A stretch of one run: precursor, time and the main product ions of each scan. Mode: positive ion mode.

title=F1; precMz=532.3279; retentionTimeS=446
n;mz;I(rel)
1;102.0906;105
2;228.9675;25
3;246.9806;44
4;311.2531;27
5;311.2942;999
6;312.2974;205
7;313.2038;43
8;313.3043;24
9;331.2160;88
10;408.3458;89
11;409.3488;30
12;449.1898;40
13;467.1998;61
14;532.3264;311

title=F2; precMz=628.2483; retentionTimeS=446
n;mz;I(rel)
1;184.0725;55
2;311.2946;999
3;312.2982;187
4;341.2343;104
5;359.2447;121
6;424.3131;68
7;504.2664;407
8;505.2684;135
9;506.2699;39
10;522.2797;149
11;523.2726;42
12;532.3280;169
13;533.3349;52
14;628.2500;105

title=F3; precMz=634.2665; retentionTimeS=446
n;mz;I(rel)
1;142.9381;61
2;184.0739;54
3;204.0284;142
4;311.2945;999
5;312.2975;232
6;313.3030;29
7;368.3529;152
8;369.3539;27
9;510.2836;345
10;511.2868;95
11;512.2811;25
12;634.2675;462

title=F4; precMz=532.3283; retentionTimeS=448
n;mz;I(rel)
1;102.0903;87
2;311.2946;999
3;312.2978;231
4;313.3021;29
5;408.3464;76
6;409.3466;21
7;532.3280;362

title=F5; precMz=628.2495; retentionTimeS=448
n;mz;I(rel)
1;184.0729;53
2;311.2942;999
3;312.2975;242
4;341.2379;59
5;359.2461;123
6;368.3493;64
7;424.3071;61
8;504.2667;442
9;505.2664;98
10;506.2739;44
11;522.2769;133
12;532.3301;216
13;533.3317;37
14;628.2492;108

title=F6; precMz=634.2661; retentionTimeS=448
n;mz;I(rel)
1;142.9373;47
2;184.0716;77
3;204.0290;144
4;311.2948;999
5;312.2989;208
6;313.3027;28
7;368.3527;170
8;369.3558;55
9;504.2688;56
10;505.2695;24
11;510.2822;373
12;511.2897;117
13;512.2838;35
14;634.2665;378

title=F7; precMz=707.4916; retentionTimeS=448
n;mz;I(rel)
1;184.0727;361
2;185.0727;23
3;311.2943;401
4;312.2990;59
5;359.2487;20
6;504.1886;18
7;504.2651;182
8;505.2677;22
9;522.2807;63
10;523.2841;13
11;628.2480;182
12;629.2620;13
13;646.2571;67
14;707.4917;999

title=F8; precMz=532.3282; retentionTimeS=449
n;mz;I(rel)
1;102.0911;104
2;311.2946;999
3;312.2979;217
4;313.3012;24
5;408.3448;60
6;532.3286;293

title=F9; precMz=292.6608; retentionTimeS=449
n;mz;I(rel)
1;102.0907;70
2;109.9913;105
3;128.0014;152
4;146.0115;110
5;146.0479;185
6;156.0317;210
7;158.0472;260
8;162.0432;71
9;164.0583;180
10;174.0430;475
11;176.0587;999
12;177.0630;63
13;192.0530;372
14;194.0693;769

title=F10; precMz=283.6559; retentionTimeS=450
n;mz;I(rel)
1;102.0904;132
2;109.9912;115
3;128.0027;77
4;146.0137;107
5;146.0482;215
6;156.0307;199
7;158.0479;303
8;164.0585;227
9;174.0440;404
10;176.0593;999
11;177.0594;68
12;180.0533;70
13;192.0532;307
14;194.0691;439

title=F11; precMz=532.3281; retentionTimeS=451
n;mz;I(rel)
1;102.0908;120
2;311.2943;999
3;312.2978;212
4;313.3008;28
5;408.3441;61
6;532.3287;294

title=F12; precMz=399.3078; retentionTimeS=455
n;mz;I(rel)
1;157.1004;7
2;217.1076;9
3;274.9106;7
4;283.2648;22
5;297.2776;16
6;311.2949;269
7;312.2977;64
8;313.2941;9
9;317.1783;9
10;351.2715;14
11;399.3080;999

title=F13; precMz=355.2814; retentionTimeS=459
n;mz;I(rel)
1;217.0729;54
2;235.0845;48
3;285.1715;38
4;297.2747;48
5;303.1805;152
6;317.1756;115
7;335.1903;252
8;355.2815;999

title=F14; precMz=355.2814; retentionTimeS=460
n;mz;I(rel)
1;267.1616;43
2;285.1750;152
3;297.2754;63
4;303.1840;529
5;304.1877;64
6;317.1781;87
7;321.1968;91
8;335.1875;54
9;355.2820;999

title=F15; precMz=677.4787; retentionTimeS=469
n;mz;I(rel)
1;184.0728;321
2;185.0747;15
3;535.4045;12
4;677.4810;999

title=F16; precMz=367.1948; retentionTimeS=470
n;mz;I(rel)
1;137.0273;46
2;209.0468;49
3;227.0550;50
4;300.8849;57
5;311.2929;280
6;331.2203;60
7;367.1940;999

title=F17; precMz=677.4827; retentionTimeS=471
n;mz;I(rel)
1;125.0008;22
2;184.0726;781
3;185.0759;43
4;311.2907;18
5;353.2716;24
6;535.3890;19
7;546.3493;24
8;674.4391;21
9;677.4813;999

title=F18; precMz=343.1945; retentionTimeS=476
n;mz;I(rel)
1;115.9771;33
2;183.0345;32
3;193.0545;66
4;201.0413;38
5;203.0594;31
6;211.0666;49
7;211.1012;34
8;223.0634;53
9;229.0723;44
10;250.0845;33
11;281.1059;45
12;343.1942;999

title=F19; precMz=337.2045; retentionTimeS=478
n;mz;I(rel)
1;146.9984;36
2;174.9868;35
3;189.0027;93
4;319.1936;127
5;320.1941;97
6;337.2058;999

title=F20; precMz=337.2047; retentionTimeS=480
n;mz;I(rel)
1;140.9828;40
2;149.0112;57
3;167.0044;34
4;167.0338;37
5;191.0021;35
6;319.1898;202
7;337.2061;999

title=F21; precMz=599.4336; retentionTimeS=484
n;mz;I(rel)
1;319.1936;142
2;320.1970;45
3;337.2043;999
4;338.2086;213
5;339.2057;29
6;355.2145;131
7;356.2217;29
8;567.2731;23

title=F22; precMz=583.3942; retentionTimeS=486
n;mz;I(rel)
1;117.0909;14
2;184.0725;27
3;478.3246;17
4;519.2547;27
5;581.2799;16
6;581.3845;17
7;583.3922;999

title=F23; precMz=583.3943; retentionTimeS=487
n;mz;I(rel)
1;184.0719;26
2;240.9210;26
3;280.9046;17
4;389.2546;17
5;519.2629;44
6;558.0192;20
7;580.3761;17
8;581.3107;24
9;581.3696;18
10;583.3947;999

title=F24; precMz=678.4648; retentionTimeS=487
n;mz;I(rel)
1;184.0726;999
2;185.0737;52
3;186.0743;32
4;495.4047;22
5;676.4249;21
6;676.6765;35
7;678.4575;530

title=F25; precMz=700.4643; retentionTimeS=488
n;mz;I(rel)
1;146.9792;36
2;184.0745;204
3;323.1713;32
4;517.3861;112
5;518.3868;35
6;641.3825;170
7;698.6877;49
8;698.9232;40
9;700.4683;999

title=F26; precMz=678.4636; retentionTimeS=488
n;mz;I(rel)
1;184.0728;999
2;185.0759;45
3;495.4080;28
4;675.4285;26
5;676.4124;48
6;676.6771;49
7;676.9207;53
8;678.4553;809

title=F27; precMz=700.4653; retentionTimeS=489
n;mz;I(rel)
1;184.0727;295
2;226.9527;39
3;517.3811;51
4;698.9540;38
5;700.4645;999

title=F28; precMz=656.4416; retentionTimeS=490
n;mz;I(rel)
1;184.0730;200
2;519.2611;152
3;520.2655;64
4;653.3956;58
5;654.4109;120
6;654.6672;58
7;656.4446;999

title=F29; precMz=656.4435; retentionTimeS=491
n;mz;I(rel)
1;124.0814;36
2;184.0741;149
3;519.2623;126
4;653.4163;44
5;654.4232;109
6;654.9147;110
7;656.4413;999

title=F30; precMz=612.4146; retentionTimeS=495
n;mz;I(rel)
1;184.0766;31
2;557.1686;22
3;567.2751;31
4;609.3500;29
5;612.4157;999

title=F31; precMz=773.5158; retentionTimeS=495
n;mz;I(rel)
1;184.0726;939
2;185.0740;61
3;299.2000;34
4;770.5157;43
5;773.5135;999

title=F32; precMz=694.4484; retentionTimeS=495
n;mz;I(rel)
1;184.0707;109
2;288.9216;44
3;691.4963;999
4;692.4553;229
5;692.5036;476
6;694.4487;710

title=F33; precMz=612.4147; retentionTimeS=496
n;mz;I(rel)
1;184.0689;15
2;609.3781;19
3;610.3737;21
4;610.6507;12
5;610.8891;14
6;612.4144;999

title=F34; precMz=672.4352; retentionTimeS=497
n;mz;I(rel)
1;184.0715;85
2;669.3962;48
3;670.4396;55
4;670.9335;36
5;672.4358;999

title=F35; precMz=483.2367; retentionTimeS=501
n;mz;I(rel)
1;85.0280;86
2;142.9378;789
3;160.9523;43
4;184.0747;32
5;341.3025;29
6;480.3209;94
7;481.3023;49
8;481.3283;52
9;483.2366;999

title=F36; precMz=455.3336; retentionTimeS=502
n;mz;I(rel)
1;311.2933;155
2;325.3150;58
3;339.3260;473
4;340.3318;49
5;455.3340;999

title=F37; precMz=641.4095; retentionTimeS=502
n;mz;I(rel)
1;184.0737;13
2;301.2180;14
3;339.3214;14
4;505.2716;27
5;506.2825;16
6;560.3567;12
7;561.3638;9
8;562.3615;7
9;606.3958;8
10;638.3876;16
11;638.4694;13
12;639.2845;8
13;639.3945;182
14;641.4084;999

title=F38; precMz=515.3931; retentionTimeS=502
n;mz;I(rel)
1;228.9632;31
2;239.2375;58
3;246.9785;29
4;257.2458;72
5;258.2502;25
6;275.2581;19
7;311.2965;21
8;341.2356;34
9;359.2485;40
10;360.2478;19
11;363.1657;22
12;513.2966;35
13;513.3593;42
14;515.3925;999

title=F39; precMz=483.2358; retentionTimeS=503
n;mz;I(rel)
1;142.9383;831
2;144.9329;36
3;160.9507;38
4;481.3004;45
5;481.3345;69
6;483.2378;999

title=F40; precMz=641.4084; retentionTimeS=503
n;mz;I(rel)
1;146.9806;11
2;184.0716;12
3;301.2130;8
4;339.3209;25
5;505.2708;51
6;506.2746;15
7;556.3553;12
8;560.3593;29
9;561.3620;12
10;606.4017;14
11;638.3846;17
12;638.4753;9
13;639.3907;210
14;641.4083;999

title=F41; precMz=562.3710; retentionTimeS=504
n;mz;I(rel)
1;228.9668;47
2;339.3263;40
3;341.2339;52
4;359.2451;98
5;477.2189;63
6;495.2287;70
7;519.2627;204
8;520.2676;62
9;559.1372;43
10;559.4191;999
11;560.1340;50
12;560.3658;70
13;560.4205;396
14;562.3705;847

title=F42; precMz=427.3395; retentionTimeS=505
n;mz;I(rel)
1;90.9782;32
2;311.2951;218
3;312.2972;36
4;339.3330;22
5;427.3389;999

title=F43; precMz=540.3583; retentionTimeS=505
n;mz;I(rel)
1;184.0741;52
2;369.1926;60
3;478.3267;49
4;483.2436;58
5;497.2073;41
6;497.2795;120
7;498.2980;61
8;537.3532;51
9;540.3560;999

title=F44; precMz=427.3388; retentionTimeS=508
n;mz;I(rel)
1;90.9761;46
2;158.9650;38
3;184.0734;55
4;220.9297;35
5;311.2956;197
6;339.3267;43
7;342.8419;53
8;360.8518;67
9;427.3397;999

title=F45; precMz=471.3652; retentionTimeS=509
n;mz;I(rel)
1;251.0462;52
2;307.1068;45
3;363.1732;52
4;471.3649;999

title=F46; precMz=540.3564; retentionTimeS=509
n;mz;I(rel)
1;497.2828;92
2;537.3500;62
3;538.3015;54
4;538.3407;63
5;540.3594;999

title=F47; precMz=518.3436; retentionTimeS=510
n;mz;I(rel)
1;515.3072;61
2;515.3868;122
3;516.3444;84
4;518.3425;999

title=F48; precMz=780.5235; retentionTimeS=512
n;mz;I(rel)
1;184.0740;241
2;780.5262;999

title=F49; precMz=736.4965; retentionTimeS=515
n;mz;I(rel)
1;184.0718;234
2;302.1744;58
3;339.2802;29
4;381.2973;119
5;400.1495;46
6;459.2480;52
7;682.4799;42
8;736.4982;999

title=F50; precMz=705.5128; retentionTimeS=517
n;mz;I(rel)
1;184.0719;296
2;226.9526;37
3;505.2647;34
4;703.4623;162
5;703.7912;128
6;705.5140;999

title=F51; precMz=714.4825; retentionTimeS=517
n;mz;I(rel)
1;184.0744;206
2;195.1399;30
3;280.1929;85
4;302.1735;27
5;339.2896;29
6;433.2295;32
7;710.9416;27
8;711.4455;27
9;714.4835;999

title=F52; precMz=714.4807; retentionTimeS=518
n;mz;I(rel)
1;184.0724;149
2;711.4585;33
3;714.4838;999

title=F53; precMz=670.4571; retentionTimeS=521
n;mz;I(rel)
1;184.0743;37
2;645.0953;18
3;670.4567;999

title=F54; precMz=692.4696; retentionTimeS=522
n;mz;I(rel)
1;184.0753;137
2;226.9520;37
3;689.1122;32
4;689.4014;31
5;689.4511;55
6;692.4688;999

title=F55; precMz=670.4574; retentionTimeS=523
n;mz;I(rel)
1;184.0744;46
2;505.2767;11
3;644.7487;20
4;645.1011;18
5;670.4573;999

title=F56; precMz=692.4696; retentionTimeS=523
n;mz;I(rel)
1;184.0724;135
2;669.7645;50
3;689.4399;48
4;689.4843;44
5;692.4728;999

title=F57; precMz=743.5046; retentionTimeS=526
n;mz;I(rel)
1;117.0900;45
2;184.0734;620
3;505.2642;41
4;558.4838;73
5;600.5138;71
6;603.5496;50
7;605.5518;90
8;718.1345;53
9;723.1393;49
10;739.9774;53
11;741.5291;47
12;743.5030;999

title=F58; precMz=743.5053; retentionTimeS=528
n;mz;I(rel)
1;184.0739;473
2;558.4845;45
3;605.5532;66
4;719.1439;29
5;739.9744;48
6;740.4691;47
7;741.5663;31
8;743.5040;999

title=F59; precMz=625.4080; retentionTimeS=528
n;mz;I(rel)
1;393.9693;23
2;415.9685;20
3;455.9875;24
4;475.9917;21
5;477.9899;32
6;540.0052;110
7;558.0147;41
8;622.0292;999
9;623.0328;226
10;625.4091;50

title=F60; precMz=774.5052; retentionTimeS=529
n;mz;I(rel)
1;124.9993;28
2;184.0726;999
3;185.0766;101
4;226.9499;31
5;505.2734;38
6;617.5132;36
7;631.4937;30
8;744.0072;30
9;754.5465;32
10;756.5490;45
11;771.4845;74
12;772.1857;35
13;772.5039;89
14;774.5042;350

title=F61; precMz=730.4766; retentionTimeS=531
n;mz;I(rel)
1;89.0599;23
2;184.0711;109
3;573.4932;19
4;699.4720;27
5;712.6875;23
6;727.4636;29
7;728.4787;199
8;730.4788;999

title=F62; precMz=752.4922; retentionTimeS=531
n;mz;I(rel)
1;184.0723;606
2;185.0749;60
3;721.5014;57
4;749.1321;55
5;749.5212;123
6;750.5303;67
7;752.4895;999

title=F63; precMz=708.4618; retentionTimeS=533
n;mz;I(rel)
1;133.0879;17
2;166.0843;14
3;184.0702;21
4;458.8377;16
5;505.2822;13
6;563.3719;13
7;705.4553;25
8;705.5015;25
9;706.4747;38
10;706.9615;25
11;708.4634;999

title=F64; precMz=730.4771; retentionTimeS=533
n;mz;I(rel)
1;184.0725;280
2;387.2466;53
3;550.7745;69
4;699.4794;87
5;727.4708;94
6;727.8207;67
7;728.1318;63
8;728.4818;346
9;728.9745;251
10;730.4744;999

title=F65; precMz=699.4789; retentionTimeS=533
n;mz;I(rel)
1;184.0714;97
2;226.9501;37
3;588.7725;20
4;664.4334;20
5;674.4382;37
6;675.1060;21
7;697.4037;21
8;699.4770;999

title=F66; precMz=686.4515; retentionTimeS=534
n;mz;I(rel)
1;133.0840;16
2;184.0728;33
3;186.1239;11
4;188.1017;9
5;389.2453;12
6;447.2951;10
7;483.2263;10
8;505.3331;9
9;621.4153;12
10;664.1089;10
11;664.4427;17
12;679.4532;9
13;683.4191;25
14;686.4490;999

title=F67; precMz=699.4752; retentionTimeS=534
n;mz;I(rel)
1;117.0887;15
2;158.9628;18
3;184.0739;43
4;226.9523;25
5;311.2961;14
6;664.4352;118
7;664.9422;89
8;665.4305;25
9;674.4452;24
10;674.7790;14
11;679.4393;15
12;697.4467;13
13;699.4764;999

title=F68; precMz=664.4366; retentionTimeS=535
n;mz;I(rel)
1;166.0883;9
2;184.0724;15
3;377.2083;8
4;661.3830;13
5;661.4666;20
6;662.3883;7
7;664.4371;999

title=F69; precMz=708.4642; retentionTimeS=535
n;mz;I(rel)
1;184.0717;100
2;505.2813;58
3;670.4568;54
4;670.9495;41
5;705.4534;87
6;705.4916;135
7;706.4038;52
8;706.4683;350
9;708.4614;999

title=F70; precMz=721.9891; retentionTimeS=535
n;mz;I(rel)
1;184.0710;407
2;451.2454;41
3;519.2875;57
4;686.4531;162
5;686.9528;226
6;687.4481;36
7;718.4673;45
8;719.4351;91
9;720.4034;56
10;721.9920;999

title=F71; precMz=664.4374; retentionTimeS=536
n;mz;I(rel)
1;89.0567;11
2;133.0833;7
3;144.0784;7
4;166.0902;6
5;177.1098;6
6;184.0731;20
7;221.1344;7
8;311.2975;9
9;409.2503;7
10;661.3604;7
11;661.4766;23
12;662.4104;12
13;662.4741;15
14;664.4363;999

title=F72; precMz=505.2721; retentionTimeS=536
n;mz;I(rel)
1;195.0950;22
2;249.1449;42
3;419.1625;45
4;503.3286;30
5;503.3998;45
6;505.2712;999

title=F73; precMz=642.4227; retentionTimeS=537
n;mz;I(rel)
1;89.0621;10
2;133.0854;6
3;158.9654;5
4;166.0913;5
5;283.2609;6
6;333.1913;6
7;389.2596;8
8;390.8510;5
9;505.2710;34
10;506.2744;12
11;639.4102;16
12;640.4344;7
13;642.4233;999

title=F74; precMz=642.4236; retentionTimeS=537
n;mz;I(rel)
1;89.0594;14
2;133.0816;8
3;177.1093;14
4;184.0706;7
5;283.2616;12
6;377.2144;11
7;389.2484;7
8;430.8407;7
9;460.8225;7
10;505.2721;34
11;506.2773;12
12;639.4113;10
13;640.4225;11
14;642.4244;999

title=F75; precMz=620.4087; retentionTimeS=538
n;mz;I(rel)
1;331.9517;38
2;351.9574;24
3;393.9660;43
4;413.9761;35
5;415.9705;40
6;455.9843;34
7;457.9797;16
8;475.9927;64
9;477.9874;120
10;540.0037;300
11;541.0046;34
12;558.0144;113
13;617.4667;20
14;620.4090;999

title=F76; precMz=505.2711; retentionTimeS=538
n;mz;I(rel)
1;184.8874;57
2;451.2434;47
3;505.2733;999

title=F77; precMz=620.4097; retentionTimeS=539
n;mz;I(rel)
1;289.9395;38
2;320.2888;72
3;331.9520;42
4;393.9686;122
5;413.9766;57
6;415.9683;89
7;455.9871;67
8;475.9909;88
9;477.9878;203
10;540.0044;544
11;541.0095;51
12;558.0142;184
13;617.4470;47
14;620.4101;999

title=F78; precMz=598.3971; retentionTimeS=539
n;mz;I(rel)
1;133.0838;10
2;144.0753;12
3;166.0889;9
4;184.0705;6
5;298.3099;53
6;299.3116;11
7;595.4115;6
8;596.0526;7
9;596.2887;37
10;596.3709;5
11;596.6072;5
12;598.3967;999

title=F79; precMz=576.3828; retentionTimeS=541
n;mz;I(rel)
1;89.0593;6
2;133.0850;6
3;144.0753;5
4;166.0896;7
5;216.1394;5
6;505.2713;21
7;506.2820;9
8;537.3070;18
9;538.3147;14
10;573.4216;11
11;574.4421;5
12;576.3825;999

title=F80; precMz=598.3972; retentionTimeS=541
n;mz;I(rel)
1;226.9467;21
2;329.2468;19
3;595.3731;23
4;596.2950;21
5;596.3877;36
6;598.3965;999

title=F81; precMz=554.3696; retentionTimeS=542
n;mz;I(rel)
1;89.0573;6
2;144.0756;7
3;177.1093;6
4;216.9206;10
5;551.3913;14
6;552.0301;22
7;552.3591;13
8;552.6783;8
9;554.3693;999

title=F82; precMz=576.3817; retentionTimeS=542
n;mz;I(rel)
1;89.0599;14
2;133.0859;16
3;240.9157;16
4;348.9028;16
5;400.8380;14
6;505.2716;53
7;506.2702;26
8;537.3044;32
9;576.3815;999

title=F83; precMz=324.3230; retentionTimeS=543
n;mz;I(rel)
1;306.3143;273
2;307.3182;51
3;324.3245;999

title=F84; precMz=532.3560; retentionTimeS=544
n;mz;I(rel)
1;530.3411;10
2;532.3557;999

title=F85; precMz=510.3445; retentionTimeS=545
n;mz;I(rel)
1;240.9137;33
2;507.2857;17
3;507.3411;20
4;508.3036;26
5;510.3428;999

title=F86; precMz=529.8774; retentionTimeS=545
n;mz;I(rel)
1;527.3971;999

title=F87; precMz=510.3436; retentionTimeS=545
n;mz;I(rel)
1;240.9192;24
2;441.3367;14
3;508.2940;25
4;510.3431;999

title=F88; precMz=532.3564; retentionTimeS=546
n;mz;I(rel)
1;158.9643;35
2;360.8460;44
3;530.3336;31
4;532.3536;999

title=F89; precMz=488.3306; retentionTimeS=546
n;mz;I(rel)
1;222.9025;46
2;240.9154;185
3;308.9042;66
4;330.8827;45
5;367.3541;188
6;486.4397;80
7;488.3295;999

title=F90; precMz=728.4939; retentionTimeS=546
n;mz;I(rel)
1;184.0698;107
2;226.9500;27
3;589.4758;22
4;725.1303;17
5;725.4438;25
6;726.9694;39
7;728.4940;999

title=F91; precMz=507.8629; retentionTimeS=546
n;mz;I(rel)
1;441.3286;131
2;505.2680;999
3;505.3331;144
4;506.2671;521

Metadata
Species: Mus musculus
MS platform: impact
Preparation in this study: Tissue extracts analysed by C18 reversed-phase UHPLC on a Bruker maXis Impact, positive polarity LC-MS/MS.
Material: vagina
Method: C18 RP-UHPLC positive maXis Impact
Treatment: Candida colonization
